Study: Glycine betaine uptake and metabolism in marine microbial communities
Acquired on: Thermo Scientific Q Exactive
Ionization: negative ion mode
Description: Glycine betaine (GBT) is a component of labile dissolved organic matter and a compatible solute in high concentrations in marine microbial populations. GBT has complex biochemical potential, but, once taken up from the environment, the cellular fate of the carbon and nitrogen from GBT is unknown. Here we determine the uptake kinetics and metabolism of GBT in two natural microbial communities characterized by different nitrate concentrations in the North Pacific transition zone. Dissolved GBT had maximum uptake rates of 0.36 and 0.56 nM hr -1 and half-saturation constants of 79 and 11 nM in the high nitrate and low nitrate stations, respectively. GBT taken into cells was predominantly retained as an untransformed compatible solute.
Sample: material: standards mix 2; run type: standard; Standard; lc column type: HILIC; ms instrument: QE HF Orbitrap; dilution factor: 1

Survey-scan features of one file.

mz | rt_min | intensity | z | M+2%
346.875 | 20.44 | 9.7e4 | - | -
138.030 | 20.44 | 9.7e4 | - | -
228.089 | 20.44 | 9.5e4 | - | -
184.062 | 20.45 | 9.1e4 | - | -
161.083 | 20.45 | 7.5e4 | - | -
146.071 | 20.47 | 1.1e5 | - | -
123.019 | 20.47 | 9.5e4 | - | -
165.019 | 20.48 | 1.0e5 | - | -
119.060 | 20.50 | 7.9e4 | - | -
84.008 | 20.53 | 1.2e5 | - | -
206.952 | 20.56 | 1.6e5 | - | -
61.027 | 20.58 | 1.4e5 | - | -
140.046 | 20.58 | 1.4e5 | - | -
152.046 | 20.58 | 1.2e5 | - | -
146.035 | 20.58 | 9.1e4 | - | -
72.992 | 20.58 | 9.1e4 | - | -
100.003 | 20.59 | 9.7e4 | - | -
227.877 | 20.61 | 2.1e5 | - | -
114.935 | 20.61 | 1.3e5 | - | -
84.019 | 20.63 | 1.6e5 | - | -
96.008 | 20.63 | 1.5e5 | - | -
256.947 | 20.63 | 1.2e5 | - | -
150.030 | 20.63 | 1.1e5 | - | -
94.992 | 20.64 | 2.6e5 | - | -
213.073 | 20.66 | 1.3e5 | - | -
141.001 | 20.66 | 1.1e5 | - | -
120.019 | 20.66 | 8.1e4 | - | -
61.004 | 20.69 | 3.5e5 | - | -
61.027 | 20.69 | 2.8e5 | - | -
280.906 | 20.69 | 1.5e5 | - | -
89.023 | 20.69 | 7.9e4 | - | -
253.903 | 20.70 | 1.1e5 | - | -
98.035 | 20.70 | 9.4e4 | - | -
322.919 | 20.70 | 8.8e4 | - | -
60.981 | 20.72 | 4.5e5 | - | -
160.051 | 20.74 | 2.0e5 | - | -
76.969 | 20.74 | 1.4e5 | - | -
139.050 | 20.74 | 1.3e5 | - | -
174.974 | 20.74 | 9.3e4 | - | -
232.924 | 20.74 | 8.5e4 | - | -
